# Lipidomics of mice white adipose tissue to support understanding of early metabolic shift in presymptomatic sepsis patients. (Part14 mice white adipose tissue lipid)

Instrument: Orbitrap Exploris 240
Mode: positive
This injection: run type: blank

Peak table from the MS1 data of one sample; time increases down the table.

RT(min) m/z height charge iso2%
15.76 584.359 4.9e4 - -
15.78 766.692 6.8e4 - -
15.79 791.589 9.2e4 - -
15.79 871.741 9.1e4 - -
15.80 832.608 6.5e4 - -
15.80 740.881 6.2e4 - -
15.80 663.167 6.1e4 - -
15.80 757.557 5.9e4 - -
15.80 703.507 5.9e4 - -
15.80 922.842 5.5e4 - -
15.81 792.573 6.5e4 - -
15.81 1013.750 6.0e4 - -
15.81 672.526 5.4e4 - -
15.81 991.736 4.8e4 - -
15.82 772.569 6.6e4 - -
15.83 866.778 8.5e4 1 -
15.83 777.574 6.9e4 - -
15.84 926.802 8.5e4 - -
15.84 919.928 6.4e4 1 -
15.84 762.561 5.9e4 - -
15.84 371.163 5.9e4 - -
15.84 895.665 5.1e4 - -
15.85 1143.368 1.4e5 1 -
15.85 1142.367 1.0e5 - -
15.85 792.707 8.9e4 1 -
15.85 767.563 5.9e4 - -
15.85 898.666 5.8e4 - -
15.86 1317.380 1.8e5 - -
15.86 926.687 9.1e4 - -
15.86 1306.371 6.2e4 - -
15.87 708.723 1.2e5 - -
15.87 701.860 7.3e4 - -
15.87 373.098 6.6e4 - -
15.87 480.426 6.3e4 - -
15.87 760.552 6.2e4 - -
15.87 549.507 6.0e4 - -
15.87 447.346 5.8e4 - -
15.87 595.372 5.7e4 - -
15.87 639.659 4.9e4 - -
15.87 788.681 4.8e4 - -
15.87 780.572 4.8e4 - -
15.90 483.409 9.3e4 - -
15.90 869.646 9.0e4 - -
15.90 390.401 8.3e4 - -
15.90 759.647 8.2e4 - -
15.90 818.276 7.8e4 - -
15.90 848.769 6.9e4 - -
15.90 990.782 6.3e4 - -
15.90 820.602 6.1e4 - -
15.90 541.451 5.7e4 - -
15.91 744.453 1.2e5 - -
15.91 662.498 1.1e5 - -
15.91 911.665 1.1e5 - -
15.91 894.662 1.1e5 - -
15.91 736.038 9.2e4 - -
15.91 615.488 8.4e4 - -
15.91 499.816 7.3e4 - -
15.91 659.481 6.7e4 - -
15.91 584.438 6.7e4 - -
15.91 1043.771 6.2e4 - -
15.91 607.959 5.4e4 - -
15.91 446.121 5.2e4 - -
15.92 726.642 1.8e5 - -
15.92 754.692 1.5e5 1 -
15.92 896.771 1.2e5 - -
15.92 798.595 1.2e5 - -
15.92 573.359 8.9e4 - -
15.92 631.392 8.6e4 - -
15.92 709.727 8.0e4 - -
15.92 733.801 7.7e4 - -
15.92 884.754 7.5e4 - -
15.92 510.400 7.5e4 - -
15.92 760.227 7.3e4 - -
15.92 551.345 6.9e4 - -
15.92 615.455 6.9e4 - -
15.92 855.970 6.8e4 - -
15.92 388.377 5.9e4 - -
15.92 666.686 4.8e4 - -
15.93 789.577 1.2e5 - -
15.93 752.749 1.2e5 - -
15.93 724.534 1.1e5 - -
15.93 612.374 1.0e5 - -
15.93 730.703 9.8e4 - -
15.93 578.437 8.8e4 - -
15.93 654.332 8.5e4 - -
15.93 792.082 8.0e4 - -
15.93 628.464 7.8e4 - -
15.93 1007.725 7.1e4 - -
15.93 781.707 7.0e4 - -
15.93 224.956 6.6e4 - -
15.93 734.528 6.4e4 - -
15.93 402.358 6.0e4 - -
15.93 587.868 5.7e4 - -
15.93 656.495 5.5e4 - -
15.94 770.708 1.9e5 1 -
15.94 1388.177 1.8e5 1 47
15.94 203.086 1.6e5 - -
15.94 278.893 1.4e5 - -
15.94 914.347 1.1e5 - -
15.94 469.295 1.0e5 - -
15.94 741.544 1.0e5 - -
15.94 956.707 9.7e4 - -
15.94 609.881 9.5e4 - -
15.94 774.732 7.9e4 - -
15.94 1035.681 7.7e4 - -
15.94 327.008 7.5e4 - -
15.94 663.166 7.4e4 - -
15.94 614.450 6.5e4 - -
15.94 439.382 6.4e4 - -
15.94 815.597 5.5e4 - -
15.94 732.617 5.1e4 - -
15.94 418.880 5.0e4 - -
15.95 818.594 1.3e5 - -
15.95 797.928 9.8e4 - -
15.95 980.595 8.9e4 1 -
15.95 732.447 7.3e4 - -
15.95 357.927 5.0e4 - -
15.96 859.629 9.2e4 - -
15.96 856.305 9.2e4 3 -
15.96 607.458 8.2e4 - -
15.96 728.698 7.6e4 - -
15.96 743.547 7.3e4 - -
15.96 784.573 7.0e4 - -
15.96 256.300 6.8e4 - -
15.96 789.078 6.7e4 - -
15.96 425.364 6.2e4 - -
15.96 601.471 5.7e4 - -
15.97 727.643 1.4e5 - -
15.97 784.721 1.3e5 - -
15.97 780.708 1.1e5 - -
15.97 926.688 1.0e5 - -
15.97 424.897 8.4e4 - -
15.97 643.151 7.8e4 - -
15.97 953.042 7.0e4 - -
15.97 624.236 6.6e4 - -
15.97 579.362 6.2e4 - -
15.97 710.519 6.2e4 - -
15.97 414.868 5.5e4 - -
15.98 940.818 1.3e5 1 -
15.98 753.555 9.4e4 - -
15.98 608.385 8.7e4 - -
15.98 778.581 8.7e4 - -
15.98 837.291 8.4e4 - -
15.98 910.663 8.3e4 - -
15.98 760.057 7.9e4 - -
15.98 357.147 6.8e4 - -
15.98 1024.620 6.8e4 - -
15.98 1062.780 6.4e4 - -
15.98 498.400 5.7e4 - -
15.98 277.910 5.2e4 - -
15.99 920.704 1.6e5 1 -
15.99 803.590 1.2e5 - -
15.99 300.202 7.1e4 - -
15.99 1014.252 6.8e4 - -
15.99 584.359 6.5e4 - -
15.99 494.441 5.9e4 - -
15.99 681.997 5.2e4 - -
15.99 736.586 5.2e4 - -
16.01 806.722 9.9e4 1 -
16.01 661.494 9.8e4 - -
16.01 691.505 9.3e4 - -
16.01 926.803 9.1e4 1 -
16.01 534.283 6.7e4 - -
16.01 762.561 6.7e4 - -
16.01 792.572 6.2e4 - -
16.01 786.576 5.9e4 - -
16.01 595.372 5.5e4 - -
16.01 983.713 5.1e4 - -
16.02 991.735 8.2e4 - -
16.02 477.301 6.5e4 - -
16.02 659.480 5.5e4 - -
16.02 754.553 5.4e4 - -
16.03 919.700 1.9e5 - -
16.03 705.519 9.9e4 - -
16.03 909.556 7.9e4 - -
16.03 1027.293 7.8e4 - -
16.03 624.138 7.8e4 - -
16.03 996.604 7.6e4 - -
16.03 777.235 7.1e4 3 -
16.03 833.509 5.7e4 - -
16.03 464.431 5.4e4 - -
16.03 793.915 4.8e4 - -
16.04 1218.387 1.3e5 - -
16.04 1216.388 7.9e4 1 -
16.04 540.411 7.4e4 - -
16.04 732.447 7.1e4 - -
16.04 604.791 5.7e4 - -
16.04 497.424 5.6e4 - -
16.04 808.594 5.4e4 - -
16.04 674.504 5.3e4 - -
16.04 251.185 4.7e4 - -
16.05 1391.399 1.6e5 - -
16.05 739.887 1.1e5 - -
16.05 749.549 8.8e4 - -
16.05 832.607 8.7e4 - -
16.05 722.737 6.9e4 - -
16.05 492.884 4.7e4 - -
16.06 810.756 1.4e5 1 -
16.06 464.374 7.7e4 - -
16.06 817.277 6.2e4 - -
16.06 569.433 6.1e4 - -
16.06 862.785 5.0e4 - -
16.07 773.657 9.0e4 - -
16.07 869.648 7.9e4 - -
16.07 898.669 6.2e4 - -
16.07 636.981 5.2e4 - -
16.07 658.478 4.8e4 - -
16.08 789.637 1.2e5 1 -
16.08 774.666 7.6e4 - -
16.08 1130.333 5.0e4 - -
16.09 851.789 5.7e4 - -
16.09 673.414 4.7e4 - -
16.11 920.912 9.9e4 1 -
16.11 1043.771 5.4e4 - -
16.12 799.679 9.6e4 - -
16.12 210.110 8.0e4 - -
16.12 753.558 7.3e4 - -
16.12 847.822 7.2e4 - -
16.12 950.873 6.9e4 1 -
16.12 895.334 6.9e4 - -
16.12 791.590 6.6e4 - -
16.12 1062.782 5.9e4 - -
16.12 212.143 5.9e4 - -
16.12 914.674 5.8e4 - -
16.12 766.764 4.8e4 - -
16.13 794.722 1.8e5 1 -
16.13 894.810 1.1e5 1 -
16.13 1064.801 9.5e4 - -
16.13 850.784 8.3e4 - -
16.13 856.637 6.0e4 - -
16.13 765.225 5.2e4 - -
16.13 822.751 5.1e4 - -
16.13 815.653 5.1e4 - -
16.14 623.804 7.2e4 - -
16.14 291.253 4.9e4 - -
16.15 719.534 5.6e4 - -
16.16 825.695 9.7e4 1 -
16.16 749.548 6.9e4 - -
16.16 851.709 6.3e4 - -
16.16 834.616 4.9e4 - -
16.17 1013.750 7.6e4 - -
16.17 837.291 7.3e4 - -
16.17 972.389 5.1e4 - -
16.17 874.871 4.9e4 - -
16.17 796.580 4.6e4 - -
16.18 820.738 1.7e5 1 -
16.18 846.754 1.3e5 1 -
16.18 877.725 1.3e5 1 -
16.18 876.801 1.1e5 1 -
16.18 928.833 9.6e4 1 -
16.18 955.846 8.1e4 - -
16.18 893.701 7.3e4 - -
16.18 841.669 7.1e4 - -
16.18 947.959 6.3e4 - -
16.18 251.185 5.4e4 - -
16.19 872.771 1.8e5 1 32
16.19 919.714 9.5e4 1 -
16.19 902.816 9.2e4 - -
16.19 310.009 8.6e4 - -
16.19 775.565 6.0e4 - -
16.19 821.605 5.4e4 - -
16.19 940.826 4.8e4 - -
16.20 903.741 1.4e5 1 -
16.20 453.343 5.8e4 - -
16.20 1291.409 5.5e4 - -
16.20 403.353 5.1e4 - -
16.20 236.168 4.8e4 - -
16.21 736.753 1.1e5 1 -
16.21 780.779 8.1e4 - -
16.21 436.400 5.7e4 - -
16.21 1090.740 5.5e4 - -
16.21 769.897 5.3e4 - -
16.21 300.202 5.1e4 - -
16.21 934.029 4.7e4 - -
16.23 1480.453 1.8e5 1 -
16.23 839.789 1.4e5 - -
16.23 301.141 8.4e4 - -
16.23 815.784 5.0e4 - -
16.24 787.678 2.1e5 1 24
16.24 1466.418 2.0e5 1 92
16.24 1465.416 1.0e5 - -
16.24 413.266 5.0e4 - -
16.24 372.184 4.9e4 - -
16.24 702.214 4.9e4 - -
16.25 803.653 1.0e5 1 -
16.25 985.231 1.0e5 - -
16.25 703.507 5.6e4 - -
16.25 792.572 5.4e4 - -
16.25 718.530 5.1e4 - -
16.25 865.805 5.0e4 - -
16.25 656.494 5.0e4 - -
16.26 813.695 9.3e4 - -
16.26 1100.813 8.6e4 2 -
16.26 672.526 5.4e4 - -
16.26 993.742 5.4e4 - -
16.28 808.739 1.6e5 1 -
16.28 864.800 9.0e4 - -
16.28 624.138 5.4e4 - -
16.28 357.147 4.7e4 - -
16.28 829.669 4.6e4 - -
16.29 839.709 7.2e4 - -
16.29 782.582 6.6e4 - -
16.29 814.699 5.2e4 - -
16.29 491.309 5.1e4 - -
16.30 772.568 8.7e4 - -
16.30 402.358 4.8e4 - -
16.31 982.864 1.4e5 - -
16.31 775.688 7.9e4 - -
16.31 760.226 6.5e4 - -
16.31 757.650 6.1e4 - -
16.31 369.428 5.1e4 - -
16.31 541.451 4.7e4 - -
16.33 931.757 1.6e5 1 -
16.33 947.732 1.2e5 - -
16.33 1014.252 9.3e4 - -
16.33 890.817 6.1e4 - -
16.34 356.909 8.8e4 - -
16.34 847.620 6.0e4 - -
16.36 440.358 1.9e5 - -
16.36 716.437 1.8e5 - -
16.36 778.581 1.5e5 - -
16.37 765.574 2.2e5 - -
16.37 759.567 2.0e5 - -
16.37 839.624 2.0e5 2 -
16.37 600.468 1.9e5 - -
16.37 739.550 1.8e5 - -
16.37 821.601 1.8e5 - -
16.37 748.546 1.8e5 - -
16.37 424.363 1.8e5 - -
16.37 687.508 1.7e5 - -
16.37 745.545 1.7e5 - -
16.37 672.411 1.6e5 - -
16.37 740.221 1.6e5 - -
16.37 614.450 1.6e5 - -
16.37 758.666 1.6e5 - -
16.37 527.434 1.6e5 - -
16.37 394.353 1.4e5 - -
16.37 711.399 1.3e5 - -
16.37 644.495 1.3e5 - -
16.37 227.450 1.1e5 - -
16.37 522.204 1.0e5 - -
16.37 609.382 9.8e4 - -
16.38 892.712 2.1e5 - -
16.38 868.645 2.1e5 2 -
16.38 927.187 1.9e5 - -
16.38 256.300 1.9e5 - -
16.38 528.411 1.9e5 - -
16.38 602.448 1.8e5 - -
16.38 533.280 1.8e5 - -
16.38 682.179 1.7e5 - -
16.38 761.467 1.6e5 - -
16.38 396.332 1.6e5 - -
16.38 964.709 1.5e5 - -
16.38 521.328 1.4e5 2 -
16.38 774.566 1.4e5 - -
16.38 700.427 1.3e5 - -
16.38 836.618 1.2e5 3 -
16.38 646.474 1.2e5 - -
16.38 469.295 1.1e5 - -
16.38 281.904 1.0e5 - -
16.38 554.426 1.0e5 - -
16.39 484.384 2.0e5 - -
16.39 750.557 2.0e5 - -
16.39 470.369 1.9e5 - -
16.39 720.539 1.9e5 3 -
16.39 782.080 1.8e5 - -
16.39 817.611 1.8e5 3 -
16.39 778.916 1.7e5 - -
16.39 660.490 1.6e5 - -
16.39 732.546 1.6e5 - -
16.39 752.562 1.6e5 2 -
16.39 598.453 1.6e5 - -
16.39 658.511 1.5e5 - -
16.39 214.090 1.5e5 - -
16.39 643.151 1.5e5 3 -
16.39 798.263 1.5e5 3 -
16.39 777.236 1.3e5 - -
16.39 543.341 1.3e5 - -
16.39 695.022 1.2e5 - -
16.39 463.131 1.2e5 - -
16.39 584.359 9.9e4 - -
16.39 382.316 9.6e4 - -
16.40 556.442 2.1e5 1 -
16.40 724.535 1.7e5 - -
16.40 735.539 1.7e5 - -
16.40 724.039 1.2e5 - -
16.40 272.944 1.2e5 - -
16.40 371.163 1.0e5 - -
16.40 226.159 9.2e4 - -
16.41 838.787 2.3e5 1 -
16.41 827.710 1.7e5 - -
16.42 1042.769 9.7e4 - -
16.42 890.816 9.2e4 1 -
16.42 927.802 9.1e4 - -
16.42 628.195 7.7e4 - -
16.43 878.816 2.1e5 - -
16.43 439.382 6.0e4 - -
16.43 981.598 5.8e4 - -
16.43 569.433 5.4e4 - -
16.43 665.461 5.3e4 - -
